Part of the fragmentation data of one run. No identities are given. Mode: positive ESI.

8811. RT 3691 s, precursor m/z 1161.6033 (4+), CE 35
779.5475	9
836.5640	14
837.4969	9
885.9590	13
886.9233	20
936.2899	10
937.2314	29
972.3312	25
973.1549	47
1348.2898	28
1349.1298	100
1349.8683	38
1385.1014	48
1386.0594	17
1434.7150	28
1435.3322	25
1436.0729	8
1485.0288	26
1486.0775	10
1541.8177	11
1542.5664	12
1626.8761	11

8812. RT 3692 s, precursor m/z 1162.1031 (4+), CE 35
780.2253	14
836.8459	21
837.6709	18
886.9131	24
887.6285	21
916.1671	15
937.1410	46
938.1042	14
972.7952	42
973.6289	54
1150.4110	7
1349.1251	87
1349.9781	100
1350.9753	10
1384.9454	24
1385.9021	50
1435.1871	37
1436.0275	36
1485.7836	39
1542.3105	14
1543.1793	10
1627.6146	9

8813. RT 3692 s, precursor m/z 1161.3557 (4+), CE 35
779.8223	20
836.7288	31
886.1862	38
887.1244	28
936.1293	18
936.9059	28
937.5785	20
972.2942	42
973.3434	37
1347.9879	23
1348.6620	91
1349.4650	100
1350.5255	10
1384.1296	12
1385.1014	64
1385.9641	13
1434.0001	26
1434.9662	58
1435.7660	13
1484.6041	20
1485.3739	21
1541.5581	16

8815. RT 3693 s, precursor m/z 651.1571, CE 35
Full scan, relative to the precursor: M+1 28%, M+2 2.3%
271.0683	100
403.2367	2
433.1340	6
475.2292	3
496.3529	2
519.1459	63
565.1699	6
618.2453	10
633.2100	2

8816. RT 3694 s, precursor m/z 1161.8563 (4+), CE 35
780.2278	12
836.8496	12
837.6235	14
886.3624	10
887.3201	28
936.7479	25
937.4692	17
972.4028	18
973.0049	26
973.6061	44
1348.2284	12
1349.2029	100
1350.0663	56
1384.5165	17
1385.4807	47
1434.5332	13
1435.2089	32
1435.9908	26
1484.8639	18
1485.4850	8
1486.0911	10
1542.1420	17

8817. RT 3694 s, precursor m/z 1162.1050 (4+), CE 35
780.0881	15
836.8258	16
837.6737	18
886.8788	18
887.5552	22
923.3009	8
936.7562	18
937.6226	31
972.8292	45
973.6582	41
1349.1179	80
1350.0465	100
1385.0463	29
1385.8915	44
1434.5261	8
1435.5303	45
1436.3859	19
1485.1078	17
1485.8052	14
1486.4626	12
1542.8040	13
1628.0045	11

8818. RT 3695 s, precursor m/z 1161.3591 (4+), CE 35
779.0477	12
836.3783	15
837.1708	25
886.0062	18
886.8523	39
936.5426	37
937.2161	34
971.8163	43
972.8076	66
973.5012	31
1347.6405	14
1348.7345	100
1349.4811	88
1350.3439	19
1372.8187	11
1384.6544	61
1385.4020	22
1434.2474	42
1435.1812	65
1484.4340	16
1485.2491	46
1541.5070	11

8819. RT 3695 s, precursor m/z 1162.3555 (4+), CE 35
780.3385	12
837.3885	22
886.8627	16
887.5016	18
888.1222	8
936.8395	17
937.5211	23
938.1390	8
973.2864	55
974.2430	18
1349.1176	43
1349.9730	100
1350.8949	17
1385.1039	27
1385.8403	28
1386.5345	21
1435.6484	37
1436.5027	21
1485.5304	22
1486.2606	11
1542.1837	8
1543.6215	11

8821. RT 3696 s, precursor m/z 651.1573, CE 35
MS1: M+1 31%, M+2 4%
271.0899	100
433.1844	6
475.2356	3
519.1516	63
565.2253	7
618.2444	8
633.3521	2

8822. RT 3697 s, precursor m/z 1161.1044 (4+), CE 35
780.5527	10
836.7393	10
837.5101	11
886.7351	17
887.6367	19
936.7615	16
937.4894	14
938.1492	7
972.7595	28
973.6416	35
1348.6443	18
1349.5797	100
1350.4740	23
1384.7377	10
1385.6179	29
1386.6040	9
1435.1038	24
1435.9866	29
1485.3767	12
1486.1163	12
1542.7366	13
1627.6724	6

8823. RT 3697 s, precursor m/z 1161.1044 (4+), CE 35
779.3915	11
780.0178	9
836.4878	12
837.2784	19
886.2107	17
887.2725	21
936.2997	21
937.2662	24
971.8446	15
972.7500	60
973.6122	18
1348.1332	28
1348.9774	100
1349.8060	31
1384.2150	20
1384.8483	13
1385.5326	25
1433.9895	7
1435.0333	38
1485.0272	22
1485.9865	8
1542.6028	8

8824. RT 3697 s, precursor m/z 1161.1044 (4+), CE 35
780.5634	9
836.8265	10
837.5387	11
886.9067	12
887.7234	24
916.7061	6
923.5967	6
937.0723	14
937.6959	25
972.5730	11
973.5157	57
1349.1239	39
1350.1621	100
1385.1024	15
1386.0044	44
1435.1617	16
1435.8314	20
1436.4507	24
1485.2577	7
1486.0538	23
1542.4969	7
1543.3538	14

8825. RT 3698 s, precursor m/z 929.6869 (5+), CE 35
694.8491	58
695.5923	51
714.2198	44
771.2646	52
780.3898	34
827.6583	34
836.7705	63
877.6330	34
878.5195	63
886.7003	47
899.9819	80
949.2305	100
950.0830	32
957.2567	40
963.7816	34
972.8994	52
973.7833	47
990.6035	58
1006.5208	37
1056.8420	44
1150.3970	65
1349.3678	71

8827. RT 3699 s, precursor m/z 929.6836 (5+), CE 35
695.3019	48
714.5959	46
771.1899	59
827.7333	46
828.5078	62
837.0052	58
867.2549	63
877.7863	49
887.6851	44
900.1679	36
937.0949	55
948.9617	58
949.6017	68
972.7563	83
973.5007	100
990.7391	42
1006.3267	64
1056.1458	34
1149.9031	39
1150.7076	59
1348.6630	40
1349.5565	95

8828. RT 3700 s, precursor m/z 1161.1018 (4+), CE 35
780.2339	11
836.7681	8
837.6174	16
886.9570	10
887.6450	27
936.8390	14
937.7001	29
972.8640	24
973.5133	35
974.2292	20
1348.6943	11
1349.6384	100
1350.5890	46
1385.5739	29
1386.2931	17
1387.0033	8
1435.6447	37
1436.4943	22
1485.2452	12
1486.1987	22
1542.3154	7
1543.2488	11

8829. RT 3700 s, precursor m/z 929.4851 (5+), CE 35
694.8773	48
751.6450	43
769.9247	44
771.1401	40
779.6078	44
827.5672	85
828.5748	50
867.0630	83
877.7192	54
885.6200	50
886.6679	42
899.8873	80
948.9649	100
972.4438	91
973.2966	91
989.8892	42
990.6284	67
1006.0416	61
1115.2031	68
1151.1515	53
1348.9379	97
1349.8221	41

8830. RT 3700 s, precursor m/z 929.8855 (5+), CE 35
694.7281	48
771.2723	62
780.7332	54
827.9637	50
867.2988	41
877.8923	45
878.5884	39
887.4072	69
900.3083	43
937.6577	52
948.9255	48
949.7820	65
957.6152	41
973.0046	98
973.7464	76
1006.4973	71
1028.8535	52
1056.7235	43
1150.4532	59
1151.1664	40
1349.5553	100
1350.3708	53

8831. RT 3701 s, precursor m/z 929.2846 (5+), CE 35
488.5699	38
648.8370	33
657.0045	34
695.4844	52
770.8178	34
771.4756	50
827.1741	45
878.8667	29
885.5115	33
897.6534	29
899.7667	45
948.9488	100
963.6889	36
972.7219	50
1005.3850	29
1007.2646	37
1028.0295	45
1028.9636	54
1150.5981	33
1206.9769	32
1348.5807	35
1349.4318	49

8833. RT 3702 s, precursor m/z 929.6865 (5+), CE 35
695.3203	87
771.5519	66
827.8469	51
867.4212	41
877.8101	51
878.6756	46
886.7736	53
900.0176	94
949.0035	66
949.7759	83
957.2883	53
972.6568	64
973.4299	88
990.6299	46
1006.1140	64
1006.8135	43
1028.6069	82
1056.4448	65
1085.0293	57
1150.5674	56
1349.3125	100
1350.2330	40

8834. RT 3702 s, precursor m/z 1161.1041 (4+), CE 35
694.6927	10
770.5752	11
779.5224	13
836.3187	15
886.2699	36
887.1680	14
922.5299	11
935.7136	19
936.7097	21
972.2755	53
973.2968	27
1347.6888	31
1348.3827	26
1349.0415	100
1384.1339	21
1385.0890	35
1433.4688	9
1434.6929	36
1435.4446	18
1483.9701	15
1541.2823	13
1626.6088	11

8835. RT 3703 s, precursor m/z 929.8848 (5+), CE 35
630.1245	48
695.2836	79
771.3397	83
780.3314	77
828.5591	55
837.2188	72
866.9630	49
867.5909	49
878.2571	96
887.5960	95
899.7956	55
900.5458	72
948.9692	49
949.7808	86
972.9300	60
973.6240	74
1006.5803	100
1028.9431	50
1057.0100	49
1150.4282	88
1349.4342	79
1350.2650	87

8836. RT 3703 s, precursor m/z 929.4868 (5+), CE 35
630.1960	30
695.0219	65
757.1152	30
771.2009	39
827.2965	50
828.0783	44
836.7448	44
867.3459	24
878.3954	100
886.9453	49
900.0156	43
948.3237	28
949.2541	45
958.3899	28
972.4114	47
973.3621	62
990.2198	25
1055.8737	26
1149.9025	64
1150.7158	40
1349.9017	39
1385.1598	30

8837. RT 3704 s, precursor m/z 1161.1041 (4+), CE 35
780.3021	13
836.8029	7
837.6960	19
886.8954	12
887.5347	15
888.2294	18
916.3877	9
936.9624	11
937.7225	32
938.5435	8
973.3707	56
974.2104	30
1349.6830	65
1350.5491	100
1385.6583	27
1386.5757	43
1435.5664	26
1436.2950	28
1437.1744	12
1485.6930	18
1486.6437	20
1543.1669	12

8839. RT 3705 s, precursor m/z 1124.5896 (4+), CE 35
591.1781	4
600.1989	5
648.6762	3
656.6744	13
657.5956	3
704.2863	4
705.6279	3
713.3603	9
714.2042	23
1000.3148	4
1023.7002	20
1024.6469	4
1061.7637	3
1378.9225	10
1379.9347	5
1426.8805	5
1427.8931	3
1428.9143	3
1534.1760	16
1535.0997	100
1535.9679	25
1592.0162	4

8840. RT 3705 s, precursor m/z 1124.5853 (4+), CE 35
599.4678	6
600.3842	5
648.0575	6
656.1055	5
657.0983	20
705.3798	9
713.7001	39
714.5643	26
869.9585	6
1023.3225	8
1024.1552	35
1062.1178	5
1378.5323	8
1379.5011	16
1426.9044	10
1427.8448	9
1429.0802	7
1534.6653	51
1535.4073	100
1536.0350	82
1537.0234	4
1592.2980	7

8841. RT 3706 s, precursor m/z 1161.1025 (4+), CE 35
779.6519	7
828.9424	7
835.6237	6
836.7183	27
885.9512	12
886.9618	22
936.1077	26
937.2819	7
971.7107	23
972.6753	48
1347.0775	9
1348.0431	46
1349.1339	100
1350.1833	6
1384.5367	27
1385.6328	7
1433.8346	18
1434.9264	32
1484.0970	10
1484.8470	14
1598.3773	7
1625.9615	6

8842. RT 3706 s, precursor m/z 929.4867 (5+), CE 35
695.1518	89
751.0679	29
752.1958	37
780.1671	44
827.7233	98
828.5387	35
837.0283	36
877.3892	44
878.0192	38
887.1794	85
948.8569	70
949.6782	31
957.4568	37
964.1937	41
972.8428	100
973.6924	32
990.7054	31
1006.0307	47
1115.3214	33
1150.8589	32
1207.4882	29
1349.3193	30

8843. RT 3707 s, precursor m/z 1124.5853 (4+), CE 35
600.2267	8
647.9720	6
656.7386	14
657.4887	17
705.6386	6
713.2962	9
714.2368	53
715.1835	10
870.2788	9
1024.0417	29
1024.8220	12
1378.7589	5
1379.5988	16
1380.4421	5
1425.6190	5
1426.7008	7
1427.8158	9
1429.1085	8
1535.1591	94
1535.8500	100
1536.5902	52
1592.4912	14

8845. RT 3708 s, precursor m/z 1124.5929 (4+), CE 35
543.2443	3
600.1202	6
648.1511	3
655.9946	5
657.2775	17
705.4558	3
713.0132	4
713.7188	29
714.5366	15
869.8431	4
870.8296	6
1023.2019	3
1023.8618	24
1379.0607	11
1379.9109	5
1425.9731	3
1426.9122	8
1427.8560	6
1534.6656	60
1535.5277	100
1536.5573	6
1592.2167	5

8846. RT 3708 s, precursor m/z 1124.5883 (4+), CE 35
599.8265	3
600.5197	3
656.8135	12
657.5090	10
704.8373	5
714.0775	42
715.0291	6
870.3501	5
1000.4565	4
1024.0123	25
1062.5834	3
1378.5903	3
1379.3601	17
1380.2111	6
1426.8380	7
1427.9066	4
1503.2222	3
1535.2140	100
1536.0116	78
1537.3945	4
1568.1097	3
1592.4731	12

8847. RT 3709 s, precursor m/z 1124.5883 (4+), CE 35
600.5964	3
648.2690	4
656.7493	7
657.3750	8
704.8676	3
705.7019	5
713.7680	18
714.5135	26
746.2436	2
870.1520	6
1024.1484	24
1061.8815	2
1379.1704	9
1379.8226	6
1380.4579	4
1426.7928	4
1427.8208	5
1428.9275	3
1534.7758	15
1535.6322	100
1536.5181	29
1592.6718	7

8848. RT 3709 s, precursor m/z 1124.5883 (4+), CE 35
520.1009	7
648.2974	8
656.3275	12
657.1553	20
657.9198	10
704.5850	13
705.4797	6
712.9802	8
714.1052	50
820.1399	5
1023.6637	42
1024.4214	6
1061.5381	7
1378.8492	17
1426.0670	5
1426.8732	16
1427.9271	7
1502.8907	7
1534.4136	82
1535.0697	100
1536.1095	46
1537.2123	4

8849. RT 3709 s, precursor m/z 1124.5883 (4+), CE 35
599.6462	4
600.5706	5
648.2990	5
657.1346	17
658.0278	7
705.1788	6
713.8203	13
714.5873	37
870.2209	6
1024.4238	28
1025.4480	4
1062.3047	5
1379.5743	9
1380.4980	9
1426.9674	5
1427.8009	8
1428.8102	4
1534.8746	8
1535.7476	100
1536.6891	79
1592.7062	6
1593.6107	4

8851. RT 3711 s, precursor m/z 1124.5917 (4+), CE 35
600.0904	4
648.5635	2
656.7479	11
657.6282	5
704.7195	4
713.2041	5
713.8775	12
714.5395	15
870.2755	4
1024.0471	19
1061.9473	2
1378.9774	5
1379.6667	6
1426.8065	3
1427.9349	4
1534.7002	20
1535.7792	100
1592.2653	5
1592.9276	4

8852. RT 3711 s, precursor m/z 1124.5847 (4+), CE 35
576.7057	3
600.3291	4
657.0056	17
713.2316	10
714.1871	24
714.9706	7
746.0802	4
870.1702	4
1023.3951	6
1024.1243	18
1061.8997	3
1085.5854	3
1379.3048	14
1426.7925	4
1427.7679	5
1429.1403	3
1534.3772	7
1535.1813	100
1536.0573	35
1537.1960	3
1592.1267	9
1592.9907	5

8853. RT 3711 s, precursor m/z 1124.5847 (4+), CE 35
599.7926	3
600.6324	2
656.7608	8
657.5437	15
705.0912	7
713.7615	15
714.5291	25
870.4575	6
1024.3904	24
1062.4553	6
1378.9465	4
1379.8036	12
1380.7235	3
1426.8882	5
1427.8629	6
1428.9419	4
1429.8304	3
1503.5985	2
1535.1022	44
1535.9995	100
1592.4303	4
1593.3177	5

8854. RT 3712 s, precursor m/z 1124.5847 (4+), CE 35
599.9215	8
655.7069	7
656.7350	17
657.3668	23
704.4119	5
713.5884	53
714.4122	10
746.1469	4
869.4938	9
870.1539	9
1023.1022	9
1023.7571	15
1061.8440	4
1236.4138	4
1378.4017	21
1379.5021	11
1427.0137	4
1534.1826	52
1534.8314	82
1535.5083	100
1590.9934	13
1592.0089	16

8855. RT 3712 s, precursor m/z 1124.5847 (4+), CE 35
600.4755	4
648.2378	4
656.7389	4
657.4460	13
658.2153	3
705.3232	6
714.1729	35
715.0880	15
870.3505	5
1024.3717	19
1025.3167	9
1062.3668	3
1379.7579	6
1380.6144	13
1426.6530	4
1427.6908	7
1428.7411	4
1534.8824	8
1536.0067	100
1536.9918	75
1593.1403	7
1594.1016	4

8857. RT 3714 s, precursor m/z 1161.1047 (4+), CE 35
722.9949	18
771.2978	11
780.1064	39
836.7739	18
886.1696	15
887.2606	49
916.0376	33
936.5444	41
937.2880	32
972.8997	100
973.6847	34
1348.5441	68
1349.3199	82
1349.9271	66
1385.1254	68
1385.9205	24
1434.7595	42
1435.4346	61
1436.2089	15
1484.4799	12
1485.3934	19
1542.2571	35

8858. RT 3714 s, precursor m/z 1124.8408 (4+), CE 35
656.1584	23
656.8711	19
657.7064	9
699.8241	8
713.2263	37
714.3312	38
714.9729	10
1022.8811	23
1023.8596	18
1378.8807	18
1379.7661	10
1425.7521	9
1426.7675	9
1428.3760	8
1429.5458	7
1533.2994	10
1534.2738	85
1534.8958	100
1535.6262	100
1536.3523	8
1591.2318	13
1592.4755	21

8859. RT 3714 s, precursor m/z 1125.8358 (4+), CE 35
600.2174	8
648.5464	7
657.2426	18
658.0406	8
705.3407	8
713.7242	17
714.4380	32
715.0659	16
870.6907	7
1023.9880	9
1024.7561	27
1380.0922	16
1380.9823	6
1427.7557	8
1428.7599	5
1430.0990	6
1503.8839	6
1535.6373	100
1536.4059	78
1537.0516	57
1592.7260	7
1593.6366	7

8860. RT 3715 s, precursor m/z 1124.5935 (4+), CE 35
431.9778	4
543.0591	7
563.9757	3
633.3688	8
647.6301	10
656.2949	17
656.9479	4
699.9752	4
704.4142	4
712.6024	5
713.2207	10
714.1130	17
810.7324	4
869.8275	5
1022.4968	4
1023.6116	20
1024.4207	6
1081.2828	8
1534.2430	100
1535.2513	58
1536.1177	10
1592.0438	3

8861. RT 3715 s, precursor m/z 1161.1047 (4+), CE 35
780.0561	13
827.2050	14
827.8979	15
835.3094	15
886.1050	31
915.9498	27
923.1447	13
936.5874	23
963.1826	16
971.8621	74
972.5126	61
1084.3971	18
1133.7817	15
1347.7202	17
1348.3944	100
1349.1591	66
1384.7914	17
1434.5076	38
1435.3159	50
1484.5830	33
1626.0651	19
1626.7827	26

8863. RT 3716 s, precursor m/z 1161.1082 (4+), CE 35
666.3530	7
780.2084	9
837.2230	27
886.7184	24
887.5752	39
923.0823	7
937.1630	44
937.9598	8
972.7706	26
973.5763	51
1150.6990	8
1348.9349	23
1349.6615	100
1350.3883	30
1385.1050	31
1385.9901	31
1386.9338	9
1434.8309	14
1435.7797	47
1485.7356	32
1627.4365	8
1628.0927	8

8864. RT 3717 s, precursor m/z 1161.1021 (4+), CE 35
779.7529	27
780.3898	16
828.1383	11
836.8993	14
837.5214	11
886.6035	21
887.3792	26
937.6018	33
971.7982	12
973.1038	29
1348.5900	16
1349.3851	100
1350.2129	27
1384.9169	49
1385.9476	27
1434.9927	61
1436.1200	15
1484.8412	27
1485.8262	19
1542.8918	16
1600.1335	11
1627.1882	13

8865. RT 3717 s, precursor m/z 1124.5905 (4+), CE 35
506.5416	16
541.1343	9
543.3149	6
562.7844	12
638.3842	7
656.4010	29
713.5785	26
800.6614	7
869.2855	23
940.7109	24
1023.6002	9
1028.5563	9
1108.8910	9
1198.9509	10
1378.6454	27
1379.6129	8
1426.3452	29
1429.4641	8
1534.0496	100
1534.8567	76
1536.2852	7
1591.4979	13

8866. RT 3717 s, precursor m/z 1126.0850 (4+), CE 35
600.2500	4
648.3118	3
656.6609	3
657.3232	11
658.0438	7
705.2947	4
706.1667	3
714.2849	29
715.1736	16
870.5503	4
871.1831	3
1023.9984	4
1024.7688	24
1062.4296	3
1380.3381	15
1426.9349	3
1427.8505	6
1428.9043	4
1535.3303	15
1536.2090	100
1537.0861	48
1593.5387	9

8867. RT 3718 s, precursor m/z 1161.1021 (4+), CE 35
780.3037	8
781.1227	5
837.3210	12
838.1177	7
886.8505	4
887.8009	21
923.3715	4
936.9924	8
937.5975	12
938.2090	13
972.8953	9
973.7869	44
974.5922	6
1349.3608	13
1350.4092	100
1385.6389	18
1386.5129	27
1435.6591	14
1436.6379	30
1486.1012	14
1487.0192	9
1543.5098	12

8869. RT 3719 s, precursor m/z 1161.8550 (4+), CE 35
771.4297	8
836.7498	12
837.6666	8
858.9458	5
886.8131	12
887.4244	24
888.0587	6
916.1146	7
937.2781	27
964.1688	8
972.5782	10
973.4697	49
1349.5326	100
1350.4639	23
1385.6245	41
1386.3990	11
1435.4767	35
1436.2557	12
1485.5697	18
1486.2689	8
1542.5337	14
1543.4198	6

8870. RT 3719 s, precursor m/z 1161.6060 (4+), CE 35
780.5525	26
837.2258	40
878.3428	12
887.0065	31
887.8451	26
916.1991	13
922.7141	11
937.1868	20
972.2391	12
973.1228	79
1265.0986	12
1348.6515	63
1349.5289	100
1350.2455	11
1384.9579	40
1385.7411	34
1435.0931	26
1436.0734	14
1485.1898	24
1486.0721	10
1542.4885	18
1627.3309	13

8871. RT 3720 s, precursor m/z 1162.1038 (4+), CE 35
780.5194	9
837.0483	17
837.8802	7
886.7019	11
887.5127	19
888.1490	9
937.1765	30
972.4645	8
973.4192	56
974.1772	14
1348.6234	7
1349.6050	100
1350.5504	41
1385.0328	9
1385.7028	34
1386.4633	16
1435.4512	33
1436.2656	12
1485.7599	23
1486.7343	7
1543.3655	8
1627.9469	8

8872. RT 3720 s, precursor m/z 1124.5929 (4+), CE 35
599.2262	34
643.4818	15
655.8148	29
713.9728	35
714.8292	37
763.1579	25
869.9744	35
939.8417	41
1023.2637	50
1107.7437	21
1234.2466	37
1377.8267	23
1378.9098	31
1427.0050	25
1476.1378	40
1534.1637	24
1534.8193	100
1535.5819	42

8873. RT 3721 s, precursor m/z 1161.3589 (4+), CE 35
723.0908	35
743.3298	25
765.2386	44
772.6350	32
837.6099	27
849.6235	34
886.6018	55
927.7361	29
937.8439	45
972.4376	41
973.2632	56
1095.7825	32
1142.4628	32
1145.1699	48
1348.1720	78
1349.6425	100
1384.0558	77
1385.2864	72
1434.8514	44
1484.7900	54
1541.4708	91
1626.9075	61

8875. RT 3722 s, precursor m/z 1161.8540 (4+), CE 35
780.5511	15
830.9429	10
837.5004	16
878.7317	19
886.7311	16
887.5244	33
916.3397	14
923.4978	8
936.6964	16
937.6884	28
973.2499	74
974.0039	15
1348.5636	15
1349.2579	55
1349.9525	100
1350.9072	10
1385.5416	53
1386.4023	12
1435.0913	29
1435.9937	66
1485.6888	42
1542.8065	8

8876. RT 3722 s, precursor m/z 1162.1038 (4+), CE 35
780.3239	17
836.8884	14
837.6136	16
887.1556	39
888.1564	8
915.9103	7
923.4480	7
936.8501	18
937.5991	33
972.8693	40
973.5085	31
974.1411	17
1349.1427	68
1350.0256	100
1385.1740	22
1386.1305	44
1434.6740	7
1435.7689	58
1485.6638	26
1542.2933	7
1543.0787	15
1627.3546	7

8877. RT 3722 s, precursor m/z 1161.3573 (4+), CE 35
765.0319	22
836.9342	27
886.4989	41
917.6608	30
936.7887	37
949.2389	29
958.6079	24
964.1036	41
972.8433	61
1143.5422	25
1194.2360	20
1330.8013	23
1348.8519	100
1349.7175	32
1385.7401	55
1434.4263	30
1435.2264	30
1484.9221	62
1541.4989	36
1626.6096	23
1690.7443	24
1692.6179	28

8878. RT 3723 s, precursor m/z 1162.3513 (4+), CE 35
780.6609	12
837.6589	21
887.4419	38
888.2635	21
936.8466	15
937.5593	26
938.2195	21
972.9021	31
973.5248	49
974.1830	32
1349.5793	100
1350.3204	76
1350.9844	50
1385.1877	18
1386.0765	53
1387.0115	16
1435.6356	44
1436.6752	46
1485.6505	22
1486.2968	16
1486.9758	13
1543.0536	15

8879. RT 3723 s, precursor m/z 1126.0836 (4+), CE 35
600.5316	5
648.6255	3
657.3018	17
658.0756	5
704.9053	2
705.6938	5
713.8431	8
714.6135	34
715.5770	5
870.3932	5
871.2563	3
1024.7327	25
1062.6185	3
1380.3453	20
1426.9469	2
1427.8882	7
1428.8280	3
1503.9376	2
1535.2959	17
1536.2039	100
1537.0748	47
1593.5592	8

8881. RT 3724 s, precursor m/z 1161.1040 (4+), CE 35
780.5456	23
837.1591	35
880.2145	10
887.1934	58
888.0880	29
937.2280	56
938.1348	15
973.1951	79
974.0217	20
1349.1193	68
1349.7653	81
1350.4615	100
1385.2533	33
1386.0919	88
1435.6941	68
1436.3152	29
1485.3032	16
1486.0286	43
1542.6671	24
1543.5626	10
1600.0507	13
1628.1957	13

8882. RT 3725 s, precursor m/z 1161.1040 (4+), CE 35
836.9039	10
886.5990	16
935.9653	39
936.9014	53
972.2423	23
973.1714	58
988.6207	12
995.4243	11
1067.5581	12
1134.1829	11
1207.5181	9
1315.0613	11
1315.8190	12
1348.8374	100
1349.7028	8
1360.9166	8
1385.2155	56
1391.3964	9
1434.9348	98
1484.4554	14
1626.3895	11
1854.1859	12

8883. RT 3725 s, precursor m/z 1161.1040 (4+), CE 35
780.2275	9
837.3778	12
838.1073	6
887.3358	17
888.2244	14
937.3619	23
938.1394	11
972.7194	6
973.4149	45
974.2456	23
1349.1996	21
1350.1010	100
1351.1699	29
1385.5927	20
1386.5333	26
1435.6943	17
1436.3234	16
1436.9698	14
1485.5714	10
1486.2738	12
1542.7153	7
1543.6456	10

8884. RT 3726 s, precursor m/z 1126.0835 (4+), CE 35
600.5875	3
657.2102	10
657.9242	4
705.7534	4
714.2820	22
714.9836	7
715.5845	3
870.7308	6
1024.5314	10
1025.2064	7
1062.6832	4
1379.6368	5
1380.4987	9
1427.0573	3
1427.8395	4
1428.8673	3
1504.2227	2
1535.3812	15
1536.5261	100
1593.9711	2

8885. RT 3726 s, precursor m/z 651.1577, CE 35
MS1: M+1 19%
271.1071	100
403.3103	2
433.1997	5
475.1792	4
519.1553	66
565.1725	6
618.3336	4

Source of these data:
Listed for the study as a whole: Petroselinum crispum, blank sample
Mass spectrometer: LTQ-FT (Thermo Fisher Scientific)
Sample: tissue: shoot; organism: Petroselinum crispum; treatment: cultivation shelf grown, 15N labeled; cultivar: Paramount
Title: LC-MS analysis of parsley
